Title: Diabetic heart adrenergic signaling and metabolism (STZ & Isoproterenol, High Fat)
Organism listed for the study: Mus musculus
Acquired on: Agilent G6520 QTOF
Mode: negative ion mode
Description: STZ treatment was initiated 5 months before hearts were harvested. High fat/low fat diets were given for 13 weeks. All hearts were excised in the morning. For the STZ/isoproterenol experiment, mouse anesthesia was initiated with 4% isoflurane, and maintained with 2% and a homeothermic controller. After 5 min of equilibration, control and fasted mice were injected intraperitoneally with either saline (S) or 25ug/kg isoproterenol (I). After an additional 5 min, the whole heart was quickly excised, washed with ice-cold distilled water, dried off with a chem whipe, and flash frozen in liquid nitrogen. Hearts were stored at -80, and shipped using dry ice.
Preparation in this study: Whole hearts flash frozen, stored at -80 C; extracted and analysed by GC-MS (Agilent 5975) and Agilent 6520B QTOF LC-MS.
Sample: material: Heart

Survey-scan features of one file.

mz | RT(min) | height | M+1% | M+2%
543.269 | 15.97 | 6.7e2 | - | -
361.164 | 15.97 | 6.5e2 | - | -
304.045 | 15.97 | 6.4e2 | - | -
446.215 | 15.99 | 1.1e3 | - | -
233.031 | 15.99 | 1.1e3 | - | -
516.275 | 15.99 | 8.5e2 | - | -
318.131 | 15.99 | 7.9e2 | - | -
346.077 | 15.99 | 6.8e2 | - | -
709.319 | 15.99 | 6.4e2 | - | -
545.265 | 16.00 | 7.2e2 | - | -
230.900 | 16.00 | 7.1e2 | - | -
271.084 | 16.00 | 6.3e2 | - | -
257.910 | 16.02 | 1.1e3 | - | -
321.174 | 16.02 | 7.3e2 | - | -
693.939 | 16.02 | 6.5e2 | - | -
392.225 | 16.02 | 6.5e2 | - | -
619.315 | 16.04 | 8.0e2 | - | -
544.269 | 16.04 | 6.7e2 | - | -
329.073 | 16.05 | 9.3e2 | - | -
485.242 | 16.05 | 8.9e2 | - | -
430.220 | 16.05 | 7.5e2 | - | -
402.121 | 16.05 | 7.3e2 | - | -
346.081 | 16.05 | 7.1e2 | - | -
291.084 | 16.05 | 7.0e2 | - | -
502.234 | 16.07 | 1.0e3 | - | -
294.872 | 16.07 | 9.3e2 | - | -
404.213 | 16.07 | 8.7e2 | - | -
146.017 | 16.07 | 7.6e2 | - | -
402.983 | 16.07 | 6.9e2 | - | -
547.273 | 16.07 | 6.5e2 | - | -
445.243 | 16.09 | 9.8e2 | - | -
271.080 | 16.09 | 8.3e2 | - | -
546.282 | 16.09 | 7.5e2 | - | -
431.257 | 16.09 | 6.9e2 | - | -
347.192 | 16.10 | 9.6e2 | - | -
217.088 | 16.10 | 7.6e2 | - | -
471.236 | 16.10 | 7.5e2 | - | -
443.107 | 16.10 | 6.6e2 | - | -
532.287 | 16.12 | 8.4e2 | - | -
332.091 | 16.12 | 7.6e2 | - | -
197.797 | 16.12 | 6.3e2 | - | -
446.219 | 16.14 | 9.6e2 | - | -
420.210 | 16.14 | 7.8e2 | - | -
259.964 | 16.15 | 7.7e2 | - | -
197.947 | 16.15 | 6.5e2 | - | -
531.271 | 16.17 | 1.1e3 | - | -
477.244 | 16.19 | 1.2e3 | - | -
290.889 | 16.19 | 1.1e3 | - | -
365.204 | 16.19 | 1.0e3 | - | -
591.300 | 16.19 | 7.3e2 | - | -
431.163 | 16.19 | 6.9e2 | - | -
260.905 | 16.19 | 6.5e2 | - | -
465.232 | 16.20 | 9.5e2 | - | -
278.140 | 16.20 | 8.7e2 | - | -
208.056 | 16.20 | 7.2e2 | - | -
527.252 | 16.20 | 6.8e2 | - | -
505.257 | 16.22 | 1.2e3 | - | -
321.179 | 16.22 | 8.5e2 | - | -
333.161 | 16.22 | 6.3e2 | - | -
432.243 | 16.24 | 1.2e3 | - | -
448.248 | 16.24 | 9.2e2 | - | -
270.888 | 16.25 | 8.9e2 | - | -
525.310 | 16.25 | 6.6e2 | - | -
312.885 | 16.27 | 1.2e3 | - | -
477.307 | 16.29 | 7.7e2 | - | -
332.109 | 16.29 | 7.1e2 | - | -
318.127 | 16.29 | 6.9e2 | - | -
675.329 | 16.29 | 6.3e2 | - | -
402.979 | 16.32 | 9.6e2 | - | -
389.099 | 16.32 | 7.8e2 | - | -
547.282 | 16.32 | 6.7e2 | - | -
485.236 | 16.34 | 7.4e2 | - | -
402.114 | 16.34 | 7.0e2 | - | -
505.250 | 16.35 | 1.2e3 | - | -
490.256 | 16.35 | 1.0e3 | - | -
255.217 | 16.35 | 9.7e2 | - | -
275.085 | 16.35 | 8.4e2 | - | -
389.244 | 16.35 | 6.8e2 | - | -
417.246 | 16.35 | 6.8e2 | - | -
639.292 | 16.35 | 6.4e2 | - | -
471.238 | 16.37 | 7.8e2 | - | -
188.926 | 16.37 | 7.1e2 | - | -
448.252 | 16.39 | 1.1e3 | - | -
474.246 | 16.39 | 1.1e3 | - | -
419.235 | 16.39 | 9.5e2 | - | -
443.116 | 16.39 | 8.4e2 | - | -
519.084 | 16.39 | 8.0e2 | - | -
418.209 | 16.40 | 1.0e3 | - | -
446.228 | 16.40 | 1.0e3 | - | -
637.319 | 16.40 | 9.4e2 | - | -
591.297 | 16.40 | 9.0e2 | - | -
248.957 | 16.40 | 8.6e2 | - | -
442.114 | 16.40 | 7.3e2 | - | -
235.907 | 16.40 | 7.2e2 | - | -
565.259 | 16.40 | 6.4e2 | - | -
278.136 | 16.44 | 1.1e3 | - | -
445.251 | 16.44 | 9.7e2 | - | -
607.348 | 16.44 | 9.0e2 | - | -
328.942 | 16.44 | 7.2e2 | - | -
544.276 | 16.44 | 6.8e2 | - | -
365.869 | 16.44 | 6.3e2 | - | -
329.077 | 16.45 | 9.5e2 | - | -
270.884 | 16.45 | 9.0e2 | - | -
316.046 | 16.45 | 8.9e2 | - | -
419.255 | 16.47 | 1.0e3 | - | -
464.247 | 16.47 | 9.3e2 | - | -
390.105 | 16.47 | 7.2e2 | - | -
396.843 | 16.47 | 6.8e2 | - | -
285.079 | 16.47 | 6.4e2 | - | -
404.210 | 16.49 | 9.9e2 | - | -
527.253 | 16.49 | 9.4e2 | 49 | -
294.872 | 16.50 | 1.1e3 | - | -
486.227 | 16.50 | 9.2e2 | - | -
431.255 | 16.50 | 8.4e2 | - | -
477.266 | 16.52 | 9.5e2 | - | -
419.191 | 16.52 | 8.3e2 | - | -
514.267 | 16.52 | 8.3e2 | - | -
436.258 | 16.52 | 6.4e2 | - | -
291.081 | 16.54 | 7.4e2 | - | -
360.128 | 16.54 | 7.1e2 | - | -
525.314 | 16.54 | 6.8e2 | - | -
643.332 | 16.54 | 6.5e2 | - | -
365.208 | 16.55 | 1.1e3 | - | -
252.992 | 16.55 | 9.0e2 | - | -
409.257 | 16.55 | 8.5e2 | - | -
176.883 | 16.55 | 7.1e2 | - | -
565.273 | 16.55 | 6.5e2 | - | -
116.947 | 16.57 | 1.1e3 | - | -
636.329 | 16.57 | 8.3e2 | - | -
389.106 | 16.57 | 7.9e2 | - | -
304.046 | 16.57 | 7.3e2 | - | -
361.170 | 16.57 | 7.1e2 | - | -
543.263 | 16.57 | 7.0e2 | - | -
120.027 | 16.57 | 6.6e2 | - | -
312.890 | 16.58 | 1.2e3 | - | -
326.007 | 16.58 | 1.1e3 | - | -
329.074 | 16.58 | 8.7e2 | - | -
290.889 | 16.58 | 8.3e2 | - | -
493.293 | 16.58 | 6.7e2 | - | -
458.201 | 16.60 | 8.1e2 | - | -
471.241 | 16.60 | 7.6e2 | - | -
624.372 | 16.60 | 6.8e2 | - | -
475.267 | 16.62 | 1.1e3 | - | -
472.224 | 16.62 | 9.5e2 | - | -
478.278 | 16.62 | 7.3e2 | - | -
727.328 | 16.62 | 6.8e2 | - | -
333.161 | 16.62 | 6.6e2 | - | -
448.251 | 16.63 | 1.1e3 | - | -
370.850 | 16.63 | 8.7e2 | - | -
406.227 | 16.63 | 8.2e2 | - | -
959.934 | 16.65 | 1.2e3 | - | -
419.243 | 16.65 | 1.0e3 | - | -
317.077 | 16.65 | 9.8e2 | - | -
828.954 | 16.65 | 9.0e2 | - | -
507.222 | 16.65 | 7.0e2 | - | -
276.034 | 16.67 | 1.1e3 | - | -
252.995 | 16.67 | 1.1e3 | - | -
259.966 | 16.67 | 7.8e2 | - | -
514.273 | 16.67 | 6.9e2 | - | -
195.018 | 16.68 | 8.4e2 | - | -
417.246 | 16.68 | 7.4e2 | - | -
479.234 | 16.68 | 6.7e2 | - | -
1009.963 | 16.68 | 6.4e2 | - | -
517.256 | 16.70 | 1.1e3 | - | -
230.901 | 16.70 | 7.4e2 | - | -
360.124 | 16.72 | 6.6e2 | - | -
365.869 | 16.72 | 6.5e2 | - | -
532.285 | 16.73 | 8.5e2 | - | -
192.055 | 16.73 | 7.6e2 | - | -
984.954 | 16.75 | 7.5e2 | - | -
318.128 | 16.75 | 6.7e2 | - | -
276.205 | 16.75 | 6.4e2 | - | -
486.234 | 16.77 | 8.3e2 | - | -
346.861 | 16.77 | 8.2e2 | - | -
288.055 | 16.77 | 8.0e2 | - | -
311.886 | 16.77 | 7.5e2 | - | -
358.137 | 16.77 | 6.8e2 | - | -
565.264 | 16.77 | 6.3e2 | - | -
278.140 | 16.78 | 1.1e3 | - | -
418.209 | 16.78 | 1.1e3 | - | -
289.046 | 16.78 | 9.6e2 | - | -
478.279 | 16.78 | 7.7e2 | - | -
176.883 | 16.78 | 7.3e2 | - | -
172.818 | 16.80 | 7.3e2 | - | -
546.288 | 16.80 | 6.8e2 | - | -
233.031 | 16.82 | 1.1e3 | - | -
474.235 | 16.82 | 9.3e2 | - | -
316.046 | 16.82 | 7.9e2 | - | -
514.258 | 16.82 | 7.0e2 | - | -
253.003 | 16.83 | 1.2e3 | - | -
529.264 | 16.83 | 1.1e3 | - | -
465.228 | 16.83 | 9.3e2 | - | -
405.138 | 16.83 | 8.3e2 | - | -
261.114 | 16.83 | 8.0e2 | - | -
436.259 | 16.83 | 7.7e2 | - | -
519.088 | 16.83 | 7.0e2 | - | -
506.276 | 16.83 | 6.5e2 | - | -
485.243 | 16.85 | 8.4e2 | - | -
938.958 | 16.85 | 7.7e2 | - | -
582.346 | 16.85 | 7.6e2 | - | -
